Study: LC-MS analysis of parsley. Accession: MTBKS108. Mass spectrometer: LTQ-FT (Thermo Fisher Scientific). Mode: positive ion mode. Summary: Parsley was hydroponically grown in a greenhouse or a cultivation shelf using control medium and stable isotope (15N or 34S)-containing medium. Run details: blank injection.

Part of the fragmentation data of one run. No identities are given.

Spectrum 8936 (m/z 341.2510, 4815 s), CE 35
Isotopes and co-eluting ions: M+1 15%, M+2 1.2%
{"peakList": [[323.2828, 100], [135.0578, 3]]}

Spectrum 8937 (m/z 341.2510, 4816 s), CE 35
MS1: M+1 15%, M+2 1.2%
{"peakList": [[325.2687, 100]]}

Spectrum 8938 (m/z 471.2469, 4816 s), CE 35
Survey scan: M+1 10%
{"peakList": [[430.1710, 100], [217.9281, 55], [448.0089, 18], [447.2159, 12], [453.4029, 10], [176.8917, 7], [289.1664, 5], [452.5465, 4], [462.3656, 4], [425.0661, 3]]}

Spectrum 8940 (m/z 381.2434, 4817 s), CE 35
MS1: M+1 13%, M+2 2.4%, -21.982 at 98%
{"peakList": [[363.3157, 100], [339.9032, 10], [323.1485, 3]]}

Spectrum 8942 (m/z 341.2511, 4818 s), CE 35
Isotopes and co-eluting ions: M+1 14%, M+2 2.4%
{"peakList": [[325.2550, 100], [324.3469, 17], [307.3358, 5], [247.2878, 3]]}

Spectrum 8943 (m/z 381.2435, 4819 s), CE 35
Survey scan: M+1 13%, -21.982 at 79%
{"peakList": [[363.2049, 100], [339.9760, 5], [335.2226, 5], [171.1630, 4]]}

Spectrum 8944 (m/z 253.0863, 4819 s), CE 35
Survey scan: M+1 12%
{"peakList": [[150.9832, 100], [197.1487, 50], [235.1178, 47], [225.2350, 35], [211.0841, 22], [238.1513, 21], [217.1499, 17], [232.1510, 10], [212.0302, 10], [182.9019, 9], [140.9414, 9], [195.2048, 9], [129.0564, 7], [168.8633, 7]]}

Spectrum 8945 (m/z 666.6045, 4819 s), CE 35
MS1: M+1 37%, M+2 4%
{"peakList": [[649.2074, 100], [648.2679, 70], [609.0644, 68], [647.4235, 36], [627.2114, 30], [518.4609, 28], [370.2452, 24], [370.8566, 24], [498.1335, 24], [335.8335, 22], [639.7612, 22], [633.5475, 22], [341.3996, 20], [433.4778, 20]]}

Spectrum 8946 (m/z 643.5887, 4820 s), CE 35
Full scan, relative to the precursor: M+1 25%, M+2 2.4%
{"peakList": [[626.0862, 100], [595.2981, 32], [523.2401, 27], [601.8840, 24], [629.2119, 22], [626.8996, 21], [627.6168, 19], [429.2686, 18], [395.3626, 16], [336.3713, 16], [415.3112, 15], [590.8143, 15], [602.6420, 14], [410.8505, 12]]}

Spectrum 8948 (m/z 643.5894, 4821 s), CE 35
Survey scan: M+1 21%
{"peakList": [[625.1253, 100], [424.3642, 34], [603.2348, 32], [273.1886, 32], [340.2684, 20], [295.1924, 20], [614.9139, 18], [573.3813, 17], [353.3774, 17], [436.3804, 17], [377.3416, 16], [607.1448, 16], [210.2597, 15], [406.7905, 14]]}

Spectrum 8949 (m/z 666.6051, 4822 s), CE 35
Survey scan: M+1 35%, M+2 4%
{"peakList": [[647.9919, 100], [643.0311, 42], [648.9216, 36], [633.7549, 33], [649.8821, 28], [650.4946, 19], [334.1787, 18], [539.1735, 16], [593.7895, 16], [630.0424, 16], [621.7463, 14], [458.0419, 13], [313.1975, 12], [378.1153, 11]]}

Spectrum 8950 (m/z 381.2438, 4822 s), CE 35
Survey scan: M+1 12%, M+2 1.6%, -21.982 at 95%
{"peakList": [[363.3035, 100], [339.8699, 5], [372.1090, 5], [321.2431, 3]]}

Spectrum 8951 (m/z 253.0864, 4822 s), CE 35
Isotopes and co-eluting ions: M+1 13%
{"peakList": [[150.9794, 100], [235.2057, 53], [197.1088, 47], [238.0557, 32], [225.1432, 28], [217.2083, 12], [129.0769, 11], [141.0011, 10], [211.2173, 9], [190.9787, 8], [183.1261, 7], [160.9818, 7], [80.9300, 6], [152.9921, 6]]}

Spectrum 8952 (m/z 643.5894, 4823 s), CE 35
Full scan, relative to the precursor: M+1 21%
{"peakList": [[626.2885, 100], [517.4889, 94], [609.2515, 88], [627.3442, 88], [415.1297, 52], [598.5598, 48], [611.5524, 48], [526.5422, 48], [605.2126, 48], [376.9862, 45], [589.5165, 42], [608.1974, 42], [388.3010, 42], [327.2519, 39]]}

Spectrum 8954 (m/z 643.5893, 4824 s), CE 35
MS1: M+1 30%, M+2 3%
{"peakList": [[462.1167, 100], [625.3224, 86], [626.6581, 82], [520.1652, 76], [342.3232, 61], [549.5446, 57], [567.2059, 43], [513.1926, 39], [629.3206, 36], [637.0417, 36], [393.4504, 32]]}

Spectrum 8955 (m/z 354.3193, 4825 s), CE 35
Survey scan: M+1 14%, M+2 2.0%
{"peakList": [[313.2620, 100], [331.0080, 56], [336.3178, 8], [295.1957, 7]]}

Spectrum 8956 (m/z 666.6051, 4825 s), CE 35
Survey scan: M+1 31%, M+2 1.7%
{"peakList": [[313.2612, 100], [621.3348, 84], [625.6179, 70], [445.4683, 60], [631.7232, 54], [463.2051, 51], [521.6985, 49], [649.9176, 46], [579.1683, 45], [372.9931, 30], [495.4608, 30], [491.7456, 30], [384.0131, 28], [648.7040, 27]]}

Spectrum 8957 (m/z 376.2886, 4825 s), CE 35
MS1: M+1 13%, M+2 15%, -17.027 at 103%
{"peakList": [[341.1491, 100], [358.3981, 72], [355.6990, 48], [121.8925, 33], [334.2026, 28], [227.2462, 16], [331.8852, 16], [151.9239, 15], [139.1249, 15], [351.0344, 15], [295.0819, 14], [180.9701, 14], [252.2031, 14], [191.0411, 14]]}

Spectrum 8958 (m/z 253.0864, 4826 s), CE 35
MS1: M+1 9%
{"peakList": [[150.9733, 100], [235.1164, 50], [197.1838, 28], [238.1374, 21], [225.1272, 20], [195.0609, 20], [211.1627, 15], [232.0439, 13], [141.1254, 13], [128.9830, 11], [167.1358, 9], [217.0139, 7], [207.1190, 6], [234.1522, 6]]}

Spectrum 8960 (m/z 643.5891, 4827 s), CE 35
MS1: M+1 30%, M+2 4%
{"peakList": [[625.3583, 100], [543.3891, 86], [583.4002, 68], [634.0465, 58], [585.3517, 56], [355.3442, 40], [624.0361, 36], [606.2753, 36], [563.2010, 34], [590.4123, 30], [265.1077, 30], [627.5087, 28], [527.2717, 26], [599.1674, 24]]}

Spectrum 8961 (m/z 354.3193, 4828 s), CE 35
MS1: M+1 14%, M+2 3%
{"peakList": [[313.2069, 100], [331.1387, 51], [336.3563, 12], [295.2134, 8]]}

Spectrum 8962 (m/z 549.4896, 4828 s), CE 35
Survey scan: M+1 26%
{"peakList": [[313.2050, 100], [531.0449, 65], [478.1697, 64], [503.2827, 46], [420.9949, 45], [239.0085, 38], [489.4219, 35], [521.2646, 33], [433.5046, 27], [491.6506, 23], [255.2834, 23], [337.4104, 22], [257.1973, 22], [451.4706, 22]]}

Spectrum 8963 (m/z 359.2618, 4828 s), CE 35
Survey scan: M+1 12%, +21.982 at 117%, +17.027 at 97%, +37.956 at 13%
{"peakList": [[341.2967, 100], [251.2696, 15], [265.3116, 11], [313.3250, 7], [247.3008, 6], [296.3064, 5]]}

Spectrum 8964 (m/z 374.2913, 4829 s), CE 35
{"peakList": [[358.9581, 100], [358.0056, 94], [335.0055, 67], [341.2348, 50], [346.3261, 36], [263.2351, 25], [281.1094, 23], [272.1043, 22], [167.0195, 21], [299.2285, 20], [195.1292, 20], [316.2952, 18], [176.0239, 16], [283.0650, 16]]}

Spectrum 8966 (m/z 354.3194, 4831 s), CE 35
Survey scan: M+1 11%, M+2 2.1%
{"peakList": [[313.2205, 100], [331.1484, 47], [326.3950, 22], [336.2879, 12], [295.2766, 5]]}

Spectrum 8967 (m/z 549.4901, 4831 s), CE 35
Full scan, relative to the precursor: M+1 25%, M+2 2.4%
{"peakList": [[531.2728, 100], [238.8080, 55], [237.2574, 48], [313.2540, 37], [508.0101, 31], [541.1874, 25], [310.3348, 19], [496.3798, 17], [222.9992, 16], [283.2203, 16], [519.3469, 15], [326.2155, 15], [532.3713, 15], [514.4297, 14]]}

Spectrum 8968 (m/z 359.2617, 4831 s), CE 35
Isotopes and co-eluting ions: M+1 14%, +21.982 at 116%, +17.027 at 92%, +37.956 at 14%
{"peakList": [[341.3059, 100], [265.3069, 9], [317.9940, 6], [350.1327, 5], [323.3331, 4]]}

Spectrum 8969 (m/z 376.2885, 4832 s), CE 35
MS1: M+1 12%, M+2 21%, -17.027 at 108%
{"peakList": [[327.3056, 100], [359.0461, 67], [358.2303, 58], [313.1684, 42], [316.2873, 37], [341.1360, 21], [366.8396, 20], [166.9483, 17], [291.3496, 16], [328.0757, 13], [184.1591, 11], [345.1744, 11], [182.1754, 10], [195.0411, 10]]}

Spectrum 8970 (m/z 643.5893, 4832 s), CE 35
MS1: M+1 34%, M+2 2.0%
{"peakList": [[583.5821, 100], [599.4378, 85], [415.1765, 77], [621.6002, 68], [590.3344, 68], [419.3071, 68], [541.2756, 68], [627.2205, 64], [317.3469, 55], [620.4893, 53], [616.0510, 42], [271.7446, 39], [633.8115, 35]]}

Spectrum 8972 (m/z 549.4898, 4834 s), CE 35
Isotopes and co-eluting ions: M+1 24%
{"peakList": [[531.1199, 100], [518.0168, 33], [429.9514, 32], [504.1714, 28], [533.2509, 20], [532.3893, 18], [528.3497, 15], [513.5988, 12], [451.2635, 12], [491.4453, 11], [461.1919, 10], [323.3215, 9], [521.5878, 9], [432.7986, 8]]}

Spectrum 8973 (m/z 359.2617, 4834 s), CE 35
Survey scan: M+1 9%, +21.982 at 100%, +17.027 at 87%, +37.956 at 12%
{"peakList": [[341.3400, 100], [265.2584, 9], [323.3414, 7]]}

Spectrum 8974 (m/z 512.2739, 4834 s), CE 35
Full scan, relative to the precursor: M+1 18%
{"peakList": [[493.7552, 100], [328.1815, 52], [494.3604, 34], [287.0957, 30], [467.4489, 30], [469.0630, 27], [306.9620, 24], [448.3864, 24], [188.9168, 21], [414.9219, 19], [356.3125, 19]]}

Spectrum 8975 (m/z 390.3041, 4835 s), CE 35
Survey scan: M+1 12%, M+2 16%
{"peakList": [[341.2686, 100], [358.8708, 10], [372.2959, 6]]}

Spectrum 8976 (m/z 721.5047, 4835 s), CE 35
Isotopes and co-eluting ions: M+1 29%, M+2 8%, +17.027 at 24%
{"peakList": [[677.5419, 100], [703.5195, 67], [659.0785, 56], [631.1621, 49], [605.1750, 39], [601.6838, 35], [698.8384, 32], [361.2011, 30], [514.2803, 28], [623.6022, 28], [291.2732, 25], [685.1431, 23], [532.6899, 18]]}

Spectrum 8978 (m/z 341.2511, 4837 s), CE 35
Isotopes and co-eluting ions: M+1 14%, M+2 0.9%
{"peakList": [[323.3462, 100], [247.2037, 5], [135.0869, 4], [305.2888, 3]]}

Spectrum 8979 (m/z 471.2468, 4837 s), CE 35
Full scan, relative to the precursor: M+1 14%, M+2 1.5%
{"peakList": [[430.1151, 100], [217.9941, 44], [453.3545, 15], [447.2547, 15], [176.9941, 8], [445.2828, 5], [425.3940, 4], [384.1644, 4], [450.2361, 3], [396.6891, 3]]}

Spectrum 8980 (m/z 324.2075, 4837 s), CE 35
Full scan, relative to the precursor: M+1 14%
{"peakList": [[268.1544, 100], [212.0804, 4]]}

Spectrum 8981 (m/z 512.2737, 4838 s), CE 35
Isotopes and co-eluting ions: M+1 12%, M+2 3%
{"peakList": [[494.1005, 100], [489.0203, 63], [350.3831, 40], [503.9014, 30], [466.2104, 30], [424.2518, 27], [467.1301, 27], [410.1689, 26], [400.7352, 24], [495.4241, 21], [366.3315, 20], [442.2426, 18], [387.3334, 15], [498.1253, 15]]}

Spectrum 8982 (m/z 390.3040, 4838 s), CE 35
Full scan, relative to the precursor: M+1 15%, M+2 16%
{"peakList": [[341.2200, 100], [359.0719, 9], [372.1548, 7]]}

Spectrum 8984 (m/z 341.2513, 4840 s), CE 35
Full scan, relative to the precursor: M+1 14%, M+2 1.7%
{"peakList": [[323.3304, 100], [247.2510, 6], [135.0982, 4]]}

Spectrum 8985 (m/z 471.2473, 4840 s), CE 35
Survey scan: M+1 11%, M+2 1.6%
{"peakList": [[430.1326, 100], [218.0078, 51], [453.3379, 24], [448.1695, 19], [435.2672, 9], [177.0745, 8], [452.3266, 7], [425.3920, 7], [415.2700, 6], [221.2171, 4], [455.8585, 4], [209.1316, 3], [421.3037, 3]]}

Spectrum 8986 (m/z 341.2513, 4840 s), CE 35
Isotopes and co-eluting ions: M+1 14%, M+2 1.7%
{"peakList": [[325.2999, 100], [307.3049, 5]]}

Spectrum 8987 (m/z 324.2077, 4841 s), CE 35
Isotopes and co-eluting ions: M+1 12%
{"peakList": [[268.2092, 100], [212.1053, 4]]}

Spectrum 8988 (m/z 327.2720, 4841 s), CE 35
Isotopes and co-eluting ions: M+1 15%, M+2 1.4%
{"peakList": [[310.2475, 100], [309.2606, 33], [282.2692, 7], [249.2363, 6], [311.1797, 5], [186.2034, 4], [187.1448, 4], [292.1908, 4], [213.2151, 4], [279.2815, 3], [155.0815, 3], [299.3621, 3]]}

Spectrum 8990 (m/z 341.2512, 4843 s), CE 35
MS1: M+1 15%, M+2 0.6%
{"peakList": [[323.2819, 100], [247.2793, 5]]}

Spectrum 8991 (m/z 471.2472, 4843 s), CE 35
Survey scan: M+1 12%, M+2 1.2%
{"peakList": [[430.1672, 100], [217.9262, 49], [447.5432, 23], [453.4717, 12], [384.2830, 8], [176.9019, 8], [452.3582, 7], [218.8880, 5], [383.3831, 5], [427.7108, 4], [415.2394, 4], [247.8410, 3], [456.0514, 3], [250.7408, 3]]}

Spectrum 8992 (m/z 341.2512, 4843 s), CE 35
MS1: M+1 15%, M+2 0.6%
{"peakList": [[325.3727, 100], [314.3897, 8], [307.2842, 7]]}

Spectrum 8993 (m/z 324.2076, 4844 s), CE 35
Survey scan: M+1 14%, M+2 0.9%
{"peakList": [[268.2164, 100], [212.1016, 3]]}

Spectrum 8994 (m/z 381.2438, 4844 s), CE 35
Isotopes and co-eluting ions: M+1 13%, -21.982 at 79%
{"peakList": [[363.3819, 100], [323.2147, 5], [335.2332, 4], [321.3250, 3]]}

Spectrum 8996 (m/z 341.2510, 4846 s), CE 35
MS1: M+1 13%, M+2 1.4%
{"peakList": [[325.3071, 100], [307.2947, 4]]}

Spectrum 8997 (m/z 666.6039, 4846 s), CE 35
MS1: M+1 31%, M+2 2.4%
{"peakList": [[648.8651, 100], [648.2145, 85], [611.4393, 77], [636.8471, 56], [401.1884, 50], [307.3439, 44], [627.6730, 41], [605.5521, 41], [649.5496, 41], [620.2344, 35], [554.0592, 32], [638.3406, 32], [484.5699, 32], [620.9558, 32]]}

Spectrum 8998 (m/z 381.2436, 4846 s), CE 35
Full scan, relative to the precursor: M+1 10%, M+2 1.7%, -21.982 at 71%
{"peakList": [[363.3289, 100], [339.9169, 9], [335.1331, 7], [321.3314, 6], [361.3172, 3]]}

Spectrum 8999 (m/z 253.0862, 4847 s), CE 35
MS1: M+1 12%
{"peakList": [[151.0406, 100], [235.2100, 50], [225.0896, 20], [197.1916, 19], [238.1746, 16], [231.9026, 12], [211.2176, 11], [128.9766, 8], [175.0892, 8], [195.0990, 7], [209.1976, 7], [206.9321, 7], [108.9906, 6], [243.1827, 5]]}

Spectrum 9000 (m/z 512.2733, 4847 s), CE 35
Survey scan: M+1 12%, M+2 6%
{"peakList": [[494.5341, 100], [493.4261, 79], [480.0947, 58], [208.1748, 58], [466.5126, 55], [292.1738, 46], [463.5154, 46], [355.1866, 46], [492.1264, 46], [356.7282, 40], [440.4736, 34], [465.7769, 29], [283.0455, 28], [470.3804, 28]]}

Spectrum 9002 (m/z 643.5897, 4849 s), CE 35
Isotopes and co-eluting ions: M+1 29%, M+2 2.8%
{"peakList": [[634.2324, 100], [625.3594, 97], [634.8328, 62], [271.0984, 26], [373.4429, 26], [626.5527, 26], [613.2853, 24], [309.3554, 22], [586.6383, 22], [444.4665, 22], [568.1864, 18], [401.3644, 17], [627.5516, 16]]}

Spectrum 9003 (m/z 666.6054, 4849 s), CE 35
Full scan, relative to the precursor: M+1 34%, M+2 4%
{"peakList": [[648.8401, 100], [629.9506, 26], [605.4225, 24], [647.3714, 23], [604.1696, 19], [626.4920, 18], [341.3685, 14], [426.4506, 14], [577.8581, 12]]}

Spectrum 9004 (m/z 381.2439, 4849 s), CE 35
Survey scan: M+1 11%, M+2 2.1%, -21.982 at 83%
{"peakList": [[363.2754, 100], [339.9974, 6], [371.8221, 4]]}

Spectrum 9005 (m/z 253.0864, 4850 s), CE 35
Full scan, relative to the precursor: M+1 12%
{"peakList": [[151.0408, 100], [235.2147, 53], [197.2028, 21], [225.1220, 18], [238.1466, 15], [167.1159, 14], [195.1574, 13], [211.2320, 11], [193.1088, 10], [216.7552, 9], [179.1119, 7], [231.9825, 6], [207.1717, 6], [129.0544, 5]]}

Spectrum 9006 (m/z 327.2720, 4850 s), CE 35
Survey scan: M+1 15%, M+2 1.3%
{"peakList": [[310.2559, 100], [309.3438, 30], [250.2883, 9], [249.2682, 6], [282.2747, 6], [213.0853, 5], [297.3212, 5], [292.1047, 4]]}

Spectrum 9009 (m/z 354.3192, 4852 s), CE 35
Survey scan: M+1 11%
{"peakList": [[313.3340, 100], [331.1399, 56], [326.3853, 29], [336.3526, 15], [295.3157, 8]]}
